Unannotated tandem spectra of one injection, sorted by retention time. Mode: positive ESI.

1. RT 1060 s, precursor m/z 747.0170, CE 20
m/z 104.9929/87 186.9957/125 254.9822/195 268.9984/999 351.0030/192 418.9912/468 433.0051/849 434.0082/94 500.9930/430 515.0075/417 582.9974/520 583.9979/101 597.0107/326 665.0015/194

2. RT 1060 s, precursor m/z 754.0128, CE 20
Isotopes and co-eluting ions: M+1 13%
m/z 186.9965/154 254.9821/85 268.9977/834 351.0025/200 418.9889/170 433.0048/811 434.0092/99 500.9933/279 515.0089/999 516.0125/182 582.9963/111 597.0127/223 664.9949/109 679.0137/175

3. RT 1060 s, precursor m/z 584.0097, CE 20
m/z 104.9928/216 172.9802/56 186.9958/360 254.9826/301 255.9879/30 268.9982/999 270.0022/69 351.0022/53 418.9886/342 433.0054/285 434.0111/43 500.9927/274 501.9968/48 515.0076/122

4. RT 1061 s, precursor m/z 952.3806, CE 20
m/z 268.9988/420 433.0075/496 515.0114/999 597.0151/326 679.0127/365 761.0220/222 843.0195/280

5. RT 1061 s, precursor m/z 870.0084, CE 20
m/z 268.9985/597 351.0032/140 433.0060/623 434.0127/130 500.9985/128 515.0095/999 516.0146/133 597.0162/303 679.0148/221 761.0190/158 843.0177/154

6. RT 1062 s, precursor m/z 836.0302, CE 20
m/z 186.9959/101 268.9986/690 351.0007/143 418.9916/170 433.0046/585 434.0085/129 500.9915/258 515.0080/999 516.0111/181 597.0110/306 664.9981/182 679.0145/283 761.0274/126 829.0099/126

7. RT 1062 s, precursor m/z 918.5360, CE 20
m/z 268.9993/393 351.0023/128 433.0069/590 500.9938/181 515.0098/999 516.0114/130 582.9991/133 597.0108/327 664.9976/140 679.0135/310 747.0032/124 761.0203/207 829.0044/167 843.0285/262

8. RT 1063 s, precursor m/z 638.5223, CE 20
m/z 104.9930/152 186.9960/300 268.9983/999 270.0002/68 271.0037/15 351.0018/121 433.0050/561 434.0081/75 435.0130/17 515.0091/502 516.0120/75 517.0148/21 597.0137/133 598.0110/23

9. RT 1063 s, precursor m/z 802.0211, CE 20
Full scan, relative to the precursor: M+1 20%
m/z 186.9955/66 268.9986/606 351.0021/116 433.0057/660 434.0091/141 435.0112/49 515.0090/999 516.0124/153 517.0186/41 597.0124/340 598.0155/64 679.0160/251 680.0225/56 761.0182/180

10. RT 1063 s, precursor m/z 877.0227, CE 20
m/z 268.9982/461 350.9962/128 433.0060/640 500.9935/260 515.0065/999 516.0134/126 582.9979/166 597.0114/422 664.9960/172 679.0146/281 746.9985/121 761.0173/249 829.0071/166 843.0243/211

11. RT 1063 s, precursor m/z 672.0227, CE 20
m/z 104.9928/104 186.9961/193 254.9827/121 268.9980/999 270.0018/92 351.0013/131 418.9890/188 433.0052/555 500.9938/220 515.0096/536 516.0114/79 582.9969/66 597.0121/117 664.9974/81

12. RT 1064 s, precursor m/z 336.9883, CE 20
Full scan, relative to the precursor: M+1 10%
m/z 90.9768/125 104.9927/999 105.9956/29 172.9804/112 186.9959/320 254.9828/160 268.9989/78

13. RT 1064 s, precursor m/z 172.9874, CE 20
m/z 90.9766/803 104.9922/999

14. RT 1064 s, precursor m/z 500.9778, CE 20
m/z 90.9766/55 104.9926/612 172.9809/84 186.9959/727 187.9989/35 254.9831/398 268.9983/999 270.0022/55 336.9871/69 351.0019/118 418.9904/390 419.9937/43 433.0049/209 434.0076/46

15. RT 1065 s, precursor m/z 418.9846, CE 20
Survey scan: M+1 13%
m/z 90.9765/86 104.9927/999 105.9956/20 172.9811/106 186.9956/567 187.9979/34 254.9831/336 255.9870/19 268.9987/408 270.0019/30

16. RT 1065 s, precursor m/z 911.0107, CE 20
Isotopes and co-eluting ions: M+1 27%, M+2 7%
m/z 268.9982/276 418.9885/254 433.0060/630 500.9915/433 515.0088/999 516.0143/176 582.9962/367 597.0125/365 664.9987/280 679.0174/226 747.0059/222 829.0037/174 911.0040/410

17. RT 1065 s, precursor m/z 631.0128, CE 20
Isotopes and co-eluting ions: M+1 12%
m/z 104.9926/145 186.9958/251 254.9834/121 268.9981/999 270.0031/60 351.0022/102 418.9919/117 433.0047/421 434.0115/63 500.9948/170 515.0085/296 516.0112/55 582.9951/86 597.0103/107

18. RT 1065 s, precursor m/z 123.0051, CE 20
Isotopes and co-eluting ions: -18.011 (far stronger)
m/z 81.0310/999

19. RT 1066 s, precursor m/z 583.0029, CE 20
m/z 104.9930/179 172.9803/44 186.9957/384 254.9826/332 268.9983/999 270.0005/82 336.9866/38 351.0025/55 418.9895/335 433.0045/351 434.0109/41 500.9947/239 515.0112/126 582.9958/53

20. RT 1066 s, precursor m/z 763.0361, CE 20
m/z 104.9930/59 186.9958/107 268.9987/797 270.0025/65 351.0028/179 433.0054/999 434.0077/117 515.0095/915 516.0123/112 597.0112/608 598.0163/102 679.0139/248 680.0192/42 761.0183/281

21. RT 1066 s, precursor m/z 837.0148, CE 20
m/z 268.9986/533 351.0026/112 418.9904/97 433.0052/643 434.0078/80 500.9915/239 515.0082/999 516.0153/111 582.9968/96 597.0128/266 665.0004/94 679.0140/291 761.0194/144 829.0077/107

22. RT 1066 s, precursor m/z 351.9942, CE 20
m/z 104.9927/999 105.9962/25 186.9960/377 187.9998/17 268.9984/204 270.0022/13

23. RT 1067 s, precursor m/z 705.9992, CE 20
m/z 104.9919/133 186.9940/205 254.9826/167 268.9983/999 351.0005/133 418.9855/173 433.0058/583 500.9930/204 515.0086/609 597.0128/187 679.0168/112

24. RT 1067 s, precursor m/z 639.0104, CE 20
m/z 104.9927/165 186.9961/316 268.9983/999 270.0027/74 271.0031/15 351.0022/120 433.0058/587 434.0107/84 435.0120/24 515.0084/560 516.0124/74 517.0173/24 597.0117/162 598.0214/38

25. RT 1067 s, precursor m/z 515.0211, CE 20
m/z 104.9926/467 105.9961/12 186.9960/705 187.9998/32 268.9983/999 270.0017/64 271.0042/13 351.0011/105 433.0056/331 434.0087/37

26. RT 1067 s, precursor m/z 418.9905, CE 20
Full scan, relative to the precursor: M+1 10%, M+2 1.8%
m/z 90.9768/86 104.9927/999 105.9965/26 172.9808/125 186.9960/545 254.9827/303 255.9863/27 268.9983/509 270.0024/33

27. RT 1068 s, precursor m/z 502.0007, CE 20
m/z 104.9926/637 172.9804/96 186.9954/739 187.9983/30 254.9823/400 268.9974/999 270.0015/59 336.9865/86 351.0007/95 418.9897/319 419.9941/45 433.0033/175

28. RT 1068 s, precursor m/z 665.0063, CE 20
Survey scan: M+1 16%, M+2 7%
m/z 104.9929/93 186.9953/99 254.9828/254 268.9987/999 270.0027/68 336.9854/71 351.0002/172 418.9907/273 433.0053/438 500.9936/622 515.0083/440 516.0169/71 582.9929/85 664.9994/167

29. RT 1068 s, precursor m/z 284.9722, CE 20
m/z 104.9925/999

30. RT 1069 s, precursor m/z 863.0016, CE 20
m/z 268.9984/986 433.0052/617 515.0095/999 597.0160/425

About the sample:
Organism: Homo sapiens
MS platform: Bruker Impact II QqTOF
Preparation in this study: Serum extracted with methanol and methyl tert-butyl ether, polar phase reconstituted in acetonitrile/water; HILIC (SeQuant ZIC-pHILIC) LC-MS/MS on Bruker Impact II QqTOF, data-dependent acquisition, positive mode.
Clinical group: decompensated NAFLD-related cirrhosis
Method: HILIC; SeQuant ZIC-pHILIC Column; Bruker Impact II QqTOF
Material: serum
This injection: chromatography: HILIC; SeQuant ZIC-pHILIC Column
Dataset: Cirrhosis-related metabolomics study
Repository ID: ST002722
